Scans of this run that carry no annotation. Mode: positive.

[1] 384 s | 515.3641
515.367 | 1000
513.350 | 516
447.236 | 203
449.253 | 167
431.241 | 156
465.248 | 150
429.231 | 80
345.244 | 76
448.243 | 73
413.232 | 69
371.205 | 57
512.335 | 55
467.260 | 53
432.253 | 52
495.327 | 48
205.047 | 38
109.100 | 37
124.037 | 37
329.249 | 37
497.327 | 35
429.292 | 34
466.253 | 33

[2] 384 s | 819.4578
694.375 | 1000
468.246 | 935
593.330 | 657
819.460 | 582
695.379 | 488
343.161 | 384
594.329 | 320
817.444 | 312
469.250 | 293
569.293 | 285
568.282 | 249
466.233 | 221
591.316 | 212
344.171 | 198
693.364 | 160
467.239 | 129
696.380 | 113
567.277 | 111
692.360 | 92
337.230 | 78
570.296 | 78
447.242 | 71

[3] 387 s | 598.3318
146.060 | 1000
355.261 | 615
208.060 | 543
162.054 | 496
190.049 | 492
356.268 | 210
180.102 | 122
163.057 | 93
147.062 | 87
191.053 | 67
595.357 | 62
162.112 | 61
297.123 | 61
245.153 | 59
596.354 | 58
209.064 | 51
311.137 | 51
159.117 | 46
337.243 | 36
259.169 | 33
210.065 | 32
163.110 | 31

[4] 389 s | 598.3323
355.261 | 1000
208.059 | 833
190.048 | 755
146.059 | 704
162.055 | 672
356.264 | 248
163.056 | 159
595.354 | 122
209.063 | 102
140.068 | 98
147.061 | 88
180.102 | 88
191.056 | 82
162.112 | 81
245.151 | 76
337.248 | 71
273.187 | 67
596.353 | 63
297.120 | 62
213.159 | 59
227.177 | 54
181.104 | 48

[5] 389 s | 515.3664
515.368 | 1000
513.350 | 749
447.237 | 222
449.253 | 213
465.250 | 188
431.245 | 145
429.228 | 87
466.257 | 79
497.318 | 73
345.239 | 69
467.261 | 69
124.037 | 64
513.262 | 61
448.244 | 60
355.262 | 58
329.242 | 44
363.243 | 44
450.260 | 41
512.304 | 41
361.236 | 40
411.220 | 39
495.259 | 39

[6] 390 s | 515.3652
515.368 | 1000
513.350 | 648
465.253 | 180
184.071 | 125
447.239 | 98
345.238 | 89
363.254 | 87
449.251 | 87
431.247 | 87
124.038 | 72
329.246 | 57
512.317 | 54
157.060 | 49
467.268 | 46
495.338 | 46
497.369 | 38
207.098 | 37
513.276 | 31
347.252 | 30
395.258 | 30
413.224 | 29
411.290 | 29

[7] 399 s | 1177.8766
357.277 | 1000
358.280 | 252
375.287 | 188
785.586 | 131
786.590 | 70
339.266 | 49
376.291 | 48
359.283 | 33
767.575 | 25
393.298 | 19
787.593 | 18
768.579 | 12
340.270 | 12

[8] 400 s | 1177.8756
357.276 | 1000
358.280 | 252
375.287 | 181
785.586 | 116
786.590 | 64
339.265 | 45
376.290 | 44
359.282 | 36
767.576 | 23
393.297 | 18
787.592 | 17
373.271 | 11
340.270 | 11
768.579 | 11

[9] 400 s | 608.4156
357.276 | 1000
449.253 | 397
358.279 | 328
467.266 | 195
447.237 | 174
431.245 | 134
450.257 | 123
468.266 | 59
215.178 | 59
402.256 | 55
465.248 | 52
339.262 | 42
448.240 | 42
161.132 | 39
432.245 | 37
429.224 | 36
411.260 | 34
359.283 | 34
412.271 | 32
412.770 | 28
243.210 | 27
275.200 | 26

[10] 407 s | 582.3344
146.060 | 1000
192.064 | 855
355.262 | 568
174.054 | 480
356.263 | 189
579.357 | 138
561.307 | 108
193.068 | 107
175.055 | 78
515.298 | 72
245.154 | 57
497.291 | 56
449.257 | 51
580.352 | 51
147.060 | 50
533.318 | 50
357.276 | 47
247.165 | 40
157.102 | 38
356.221 | 35
147.112 | 34
415.275 | 32

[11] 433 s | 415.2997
415.300 | 1000
115.035 | 167
355.211 | 99
337.201 | 69
323.253 | 54
175.144 | 19
147.114 | 18
159.115 | 17
184.074 | 17
161.130 | 16

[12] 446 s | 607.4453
607.449 | 1000
337.235 | 153
337.212 | 119
319.226 | 66
589.427 | 59
327.182 | 51
293.205 | 47
355.208 | 45
277.213 | 45
605.415 | 40
590.433 | 40
605.352 | 39

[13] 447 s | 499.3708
499.371 | 1000
497.353 | 686
451.271 | 276
184.073 | 149
433.256 | 118
455.312 | 72
452.268 | 67
331.261 | 54
345.239 | 47
496.344 | 47
415.251 | 46
325.269 | 45
479.309 | 44
347.257 | 39
349.264 | 38

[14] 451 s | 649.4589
649.458 | 1000
337.234 | 48
335.215 | 42
647.442 | 36
338.235 | 11
336.221 | 10
355.244 | 9
646.426 | 7
135.118 | 6
353.230 | 5

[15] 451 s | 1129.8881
359.291 | 1000
360.295 | 234
341.281 | 120
323.271 | 43
361.299 | 35
342.284 | 33
149.131 | 30
177.162 | 29
223.167 | 28
195.136 | 27
249.183 | 26
263.199 | 25
191.178 | 24
245.225 | 22
209.151 | 21
163.146 | 21
237.184 | 19
169.122 | 18
135.117 | 16
277.213 | 16
699.567 | 15
753.595 | 14

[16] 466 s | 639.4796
357.228 | 1000
339.218 | 570
375.238 | 468
639.481 | 216
358.231 | 215
376.241 | 128
607.440 | 128
340.217 | 107
321.210 | 100
341.201 | 98
337.227 | 97
354.199 | 46
373.224 | 40
636.453 | 40
637.333 | 38

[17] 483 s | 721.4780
721.477 | 1000
407.236 | 342
337.234 | 188
408.242 | 58
363.247 | 53
321.237 | 28
338.241 | 24
140.064 | 24

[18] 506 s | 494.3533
155.010 | 1000
322.343 | 374
479.346 | 334
173.019 | 312
98.981 | 309
151.074 | 257
95.085 | 229

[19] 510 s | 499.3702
499.369 | 1000
155.009 | 477
497.353 | 312
98.983 | 134
173.019 | 76
496.341 | 69
156.012 | 38
133.084 | 33
229.044 | 31
479.342 | 20

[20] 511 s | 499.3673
499.367 | 1000
155.010 | 453
497.353 | 227
98.982 | 148
496.346 | 62
229.046 | 31
173.020 | 28
481.315 | 24
479.335 | 22
156.012 | 21
116.994 | 17
482.332 | 15
89.057 | 15
481.357 | 15

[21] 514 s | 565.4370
565.437 | 1000
563.257 | 192
293.206 | 143
295.220 | 91
294.210 | 27
296.226 | 14
563.151 | 6
562.489 | 6
504.249 | 6

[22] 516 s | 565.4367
565.436 | 1000
563.258 | 297
293.204 | 179
295.220 | 135
504.250 | 26
294.209 | 23
563.361 | 17
109.102 | 17
562.489 | 17
140.069 | 15
184.076 | 14
296.222 | 14
563.481 | 13
563.180 | 13
282.282 | 12

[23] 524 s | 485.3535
485.354 | 1000
483.374 | 580
482.360 | 111
331.260 | 47
187.033 | 47
383.294 | 46

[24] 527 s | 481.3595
481.359 | 1000
479.344 | 219
191.101 | 91
331.263 | 88

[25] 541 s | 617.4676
319.221 | 1000
321.236 | 674
617.468 | 462
320.224 | 196
539.999 | 149
322.241 | 147
615.448 | 87
558.006 | 61
475.988 | 55
477.983 | 52
393.966 | 33
455.981 | 32
614.437 | 32
413.969 | 27
323.243 | 22
415.965 | 17
331.952 | 12
351.956 | 12

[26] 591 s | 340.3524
340.352 | 1000
88.074 | 168

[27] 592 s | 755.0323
117.089 | 1000
175.130 | 800
505.326 | 677
157.102 | 631
389.243 | 554
621.411 | 528
115.073 | 446
563.358 | 410

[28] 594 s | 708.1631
708.156 | 1000
357.063 | 756
358.063 | 573
356.066 | 547
706.474 | 495
355.064 | 425
361.022 | 420
223.060 | 377
299.061 | 369
300.056 | 345
301.057 | 330
706.143 | 325
225.055 | 303
285.006 | 217
373.094 | 211
286.009 | 204
360.029 | 198
359.026 | 188
287.001 | 187
302.057 | 186
227.040 | 178
224.062 | 175

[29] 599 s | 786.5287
786.527 | 1000
117.089 | 162
563.366 | 110
157.101 | 96
621.407 | 92
505.327 | 90
175.128 | 77
783.856 | 77
679.457 | 70
784.195 | 69
447.286 | 68
737.497 | 68
783.511 | 67
233.171 | 60
115.075 | 53
784.517 | 48
331.202 | 45
389.243 | 42
622.415 | 38
564.367 | 37

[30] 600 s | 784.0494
117.090 | 1000
175.130 | 882
781.164 | 784
621.406 | 638
781.511 | 561
157.102 | 511
447.287 | 509
780.835 | 456
389.245 | 421
679.448 | 330
781.838 | 319
186.119 | 295
157.120 | 288
505.325 | 288
563.372 | 286
331.208 | 271
99.078 | 229
233.175 | 221
407.300 | 207
313.194 | 201
680.453 | 190
564.363 | 188

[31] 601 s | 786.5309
786.527 | 1000
157.101 | 129
117.090 | 110
505.329 | 96
783.533 | 92
389.244 | 89
783.860 | 83
621.410 | 81
186.122 | 74
679.448 | 71
737.490 | 66
784.528 | 66
447.283 | 64
99.077 | 63
331.201 | 55
175.130 | 53
563.364 | 53
233.169 | 51
784.188 | 46
313.190 | 45
215.142 | 44
115.073 | 42

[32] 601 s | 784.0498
175.130 | 1000
781.166 | 985
447.284 | 770
389.243 | 748
157.120 | 627
505.330 | 623
117.090 | 615
781.494 | 612
780.842 | 578
563.366 | 565
186.122 | 533
621.406 | 505
233.169 | 468
737.488 | 430
157.098 | 400
781.835 | 363
291.212 | 355
176.134 | 310
331.203 | 305
679.443 | 300
506.326 | 292
622.410 | 268

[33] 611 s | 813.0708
447.287 | 1000
117.089 | 972
505.326 | 895
563.359 | 895
175.132 | 877
186.119 | 686
389.243 | 594
99.077 | 570
331.206 | 556
157.121 | 545
795.542 | 539
737.496 | 535
679.457 | 521
233.170 | 455
313.194 | 336
738.498 | 336
621.407 | 304
108.082 | 280
680.448 | 280
415.308 | 276
390.253 | 269
177.111 | 266

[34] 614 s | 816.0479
816.049 | 1000
505.326 | 125
389.244 | 124
563.365 | 93
447.285 | 88
175.130 | 83
621.407 | 76
679.451 | 66
186.121 | 60
737.496 | 60
814.545 | 54
795.531 | 46
448.285 | 44
117.089 | 42
215.141 | 34
313.191 | 32
115.074 | 30
622.421 | 29
561.349 | 28
99.074 | 27
738.491 | 27
564.365 | 26

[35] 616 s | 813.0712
117.088 | 1000
679.454 | 498
175.130 | 482
621.407 | 482
389.239 | 460
447.281 | 452
233.176 | 374
87.042 | 341
331.199 | 335
795.537 | 287
157.121 | 283
756.487 | 267
563.364 | 263
737.482 | 259
215.144 | 233
291.217 | 225
157.104 | 221
186.117 | 219
680.454 | 197
505.323 | 195
756.168 | 181
564.370 | 179

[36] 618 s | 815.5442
815.548 | 1000
505.327 | 133
621.406 | 131
679.444 | 111
447.286 | 110
186.121 | 95
117.087 | 89
563.367 | 77
99.077 | 74
795.533 | 63
157.102 | 62
389.243 | 62
737.487 | 58
215.145 | 49
81.030 | 45
175.130 | 43
506.336 | 40
793.513 | 38

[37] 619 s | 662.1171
117.089 | 1000
175.129 | 657
505.333 | 603
453.281 | 480
433.266 | 471
447.290 | 451
439.278 | 436
435.249 | 402
429.278 | 392
405.238 | 382
389.244 | 373

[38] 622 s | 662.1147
447.289 | 1000
563.364 | 661
175.128 | 633
117.088 | 508
115.073 | 448
389.248 | 444
133.086 | 439
461.283 | 387
461.785 | 387
429.330 | 383
505.325 | 375
621.415 | 351
186.122 | 335
435.254 | 327
291.208 | 323
438.278 | 311

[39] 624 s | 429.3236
429.323 | 1000
165.089 | 260
427.295 | 147
177.087 | 84
219.134 | 50
191.103 | 42
149.095 | 39

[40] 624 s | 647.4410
175.129 | 1000
621.410 | 723
449.269 | 441
117.089 | 428
623.386 | 408
333.186 | 400
468.291 | 392
644.088 | 388
115.073 | 384
133.083 | 375
391.223 | 359
447.280 | 343
505.332 | 343
433.273 | 335
429.320 | 323

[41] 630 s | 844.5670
844.570 | 1000
447.287 | 117
505.325 | 92
563.368 | 77
621.404 | 71
679.453 | 64
737.481 | 59
795.530 | 57
117.089 | 50
157.100 | 50
680.451 | 50
564.363 | 49
157.121 | 49
790.175 | 43
175.132 | 39
389.240 | 38
186.120 | 36
244.163 | 34
99.078 | 33
790.521 | 33
115.075 | 31
215.140 | 28

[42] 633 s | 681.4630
679.461 | 1000
117.088 | 539
678.432 | 419
409.262 | 323
115.072 | 315
133.084 | 305
505.327 | 289
435.246 | 279
175.129 | 263
477.299 | 263
447.284 | 260
389.239 | 250
333.183 | 245
233.172 | 227
197.111 | 216
621.398 | 214
461.280 | 211
445.272 | 206
433.265 | 201

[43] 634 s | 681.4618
679.449 | 1000
190.897 | 519
175.127 | 364
151.083 | 351
115.073 | 333
490.304 | 326
133.085 | 312
505.322 | 301
117.093 | 299
99.078 | 283
447.291 | 274
461.279 | 256
389.246 | 247
621.405 | 245
493.287 | 231
449.262 | 220
563.377 | 220
377.210 | 211
157.120 | 207
435.256 | 191
157.100 | 189
679.679 | 189

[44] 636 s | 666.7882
663.474 | 1000
117.088 | 908
664.484 | 808
663.422 | 705
621.400 | 620
410.246 | 609
133.085 | 561
664.418 | 554
233.172 | 498
157.122 | 476
497.311 | 450
381.236 | 443
447.294 | 402
449.264 | 398
99.078 | 369
429.323 | 365
565.347 | 365
391.224 | 354
593.372 | 354
663.309 | 340
504.325 | 336
159.134 | 328

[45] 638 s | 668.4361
668.436 | 1000
505.329 | 84
389.243 | 82
497.310 | 81
117.088 | 68
621.405 | 62
439.779 | 55
175.129 | 53
380.240 | 52
447.287 | 48
115.074 | 47
177.106 | 47
87.040 | 43
108.084 | 43
623.380 | 43
507.315 | 41
565.350 | 41
439.264 | 40
381.234 | 40
315.169 | 39
333.188 | 38
438.265 | 38

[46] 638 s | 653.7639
653.763 | 1000
505.328 | 89
563.373 | 69
446.270 | 68
447.273 | 48
330.190 | 48
89.057 | 46
467.298 | 45
175.131 | 43
475.302 | 43
651.402 | 42
406.246 | 41
166.126 | 37
637.403 | 37
347.199 | 36
607.390 | 36
389.246 | 35
594.388 | 35
115.073 | 35
117.088 | 35
313.195 | 34
562.862 | 34

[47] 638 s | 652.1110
117.087 | 1000
447.284 | 815
621.408 | 798
175.132 | 700
389.243 | 642
593.386 | 564
429.320 | 535
563.360 | 506
622.407 | 486
115.073 | 453
521.323 | 432
637.402 | 412
475.800 | 362
505.324 | 342
503.315 | 325
547.349 | 321
347.198 | 317

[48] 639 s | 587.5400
587.538 | 1000
505.323 | 21
467.296 | 19
447.284 | 17
389.240 | 17
558.000 | 16

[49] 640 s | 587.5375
587.537 | 1000
313.192 | 18
447.286 | 16
175.131 | 13
117.089 | 12
331.201 | 11
389.240 | 10
505.312 | 10

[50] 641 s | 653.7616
653.762 | 1000
280.256 | 95
99.078 | 71
308.253 | 70
145.057 | 63
389.248 | 57
251.234 | 55
388.739 | 53
405.242 | 52
326.263 | 49
175.128 | 46
447.291 | 44
621.411 | 44
388.242 | 43
309.253 | 40
505.320 | 38
637.411 | 38
438.288 | 37
477.297 | 37
133.084 | 36
347.197 | 36
117.092 | 35

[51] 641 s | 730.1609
726.809 | 1000
727.472 | 976
157.119 | 668
117.089 | 647
447.281 | 553
505.328 | 529
133.084 | 508
418.251 | 438
175.133 | 394
726.486 | 377
409.262 | 340
389.230 | 328

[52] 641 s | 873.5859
873.590 | 1000
505.324 | 142
447.287 | 99
117.089 | 88
795.529 | 78
621.409 | 71
157.101 | 69
157.118 | 67
737.487 | 65
563.369 | 65
389.245 | 52
186.118 | 48
175.130 | 44
679.444 | 43
233.171 | 39
99.078 | 37
564.379 | 37
680.449 | 37
622.408 | 37
796.529 | 33
445.264 | 30
738.486 | 29

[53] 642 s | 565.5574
282.274 | 1000
310.305 | 982
299.302 | 262
283.278 | 242
327.331 | 215
311.309 | 187
281.290 | 156
309.320 | 142
565.557 | 84
300.304 | 68
328.336 | 44
115.961 | 41
563.356 | 34
312.310 | 34
284.282 | 29

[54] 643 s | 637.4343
175.130 | 1000
563.366 | 975
447.282 | 935
419.256 | 722
505.326 | 646
621.400 | 642
117.086 | 626
157.103 | 545
467.308 | 541
99.079 | 500
380.246 | 495
453.285 | 495
535.336 | 490
593.378 | 460
87.041 | 439
424.261 | 439
395.261 | 424
453.792 | 424
186.123 | 414
389.245 | 409
410.266 | 409
361.204 | 399

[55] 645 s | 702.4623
702.458 | 1000
117.087 | 101
175.130 | 90
607.396 | 64
157.116 | 54
133.085 | 53
355.062 | 53
115.072 | 52
389.244 | 51
225.040 | 46
331.205 | 46
699.464 | 46
190.899 | 44
505.334 | 44
223.057 | 43
151.084 | 42
439.281 | 41
177.112 | 40
562.364 | 40
299.056 | 38
431.767 | 38
186.122 | 37

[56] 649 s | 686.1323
117.088 | 1000
679.436 | 826
190.899 | 792
433.273 | 775
526.343 | 704
681.440 | 699
115.074 | 636
683.427 | 606
505.322 | 568
391.217 | 555
99.079 | 496
351.204 | 487
477.297 | 487
371.229 | 483
177.111 | 445
389.250 | 441
439.268 | 441
565.336 | 441
468.296 | 437
563.367 | 428
438.277 | 415
607.387 | 403

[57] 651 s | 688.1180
688.115 | 1000
190.898 | 178
621.406 | 111
410.251 | 87
389.242 | 86
175.128 | 85
447.290 | 82
438.280 | 74
313.187 | 73
685.431 | 69
391.222 | 63
555.356 | 62
468.286 | 61
563.356 | 61
439.272 | 60
409.258 | 58
233.169 | 56
371.230 | 55
505.319 | 52
497.308 | 49
686.433 | 48
526.329 | 47

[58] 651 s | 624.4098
622.015 | 1000
539.994 | 102
624.410 | 70
477.976 | 33
558.002 | 30
393.963 | 28
475.983 | 19
455.974 | 18
415.962 | 17
540.996 | 12
621.406 | 12
413.963 | 11

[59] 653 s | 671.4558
117.088 | 1000
175.128 | 741
563.368 | 730
669.414 | 726
447.277 | 683
475.294 | 573
621.406 | 537
233.170 | 493
417.254 | 474
359.716 | 467
99.080 | 431
463.281 | 423
638.401 | 405
388.228 | 394
622.414 | 394
505.318 | 391
405.235 | 369
668.958 | 361
668.437 | 350
389.244 | 336
446.279 | 336
579.352 | 328

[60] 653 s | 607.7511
447.284 | 1000
389.242 | 645
564.372 | 587
563.366 | 562
282.272 | 518
409.264 | 486
496.324 | 471
604.399 | 417
605.407 | 406
565.552 | 384
309.319 | 377
380.242 | 370
327.327 | 366
448.294 | 352
505.327 | 352
438.279 | 319
467.300 | 319
175.128 | 293
409.760 | 293
605.354 | 293
467.796 | 279
313.191 | 275

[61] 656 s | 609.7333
609.736 | 1000
389.242 | 86
117.087 | 64
447.285 | 62
563.360 | 60
175.129 | 51
505.319 | 50
409.258 | 43
310.297 | 41
564.372 | 40
467.306 | 39
282.276 | 37
409.751 | 32
497.328 | 30
299.300 | 26
467.796 | 25
390.242 | 25

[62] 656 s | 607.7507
563.365 | 1000
389.249 | 936
447.280 | 797
505.324 | 604
117.089 | 457
467.307 | 457
554.357 | 427
438.282 | 418
233.171 | 405
438.773 | 405
380.243 | 379
327.329 | 371
87.042 | 336
439.280 | 332
605.385 | 332
400.255 | 328

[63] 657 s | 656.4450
117.088 | 1000
175.128 | 956
651.408 | 944
389.239 | 831
477.284 | 788
453.785 | 769
447.278 | 706
485.343 | 700
87.043 | 694
99.079 | 669
505.321 | 619
621.403 | 600
460.299 | 569
540.342 | 562
419.246 | 500
563.360 | 488
424.266 | 481
611.399 | 481

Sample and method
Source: Rattus norvegicus
Mass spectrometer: impact
Run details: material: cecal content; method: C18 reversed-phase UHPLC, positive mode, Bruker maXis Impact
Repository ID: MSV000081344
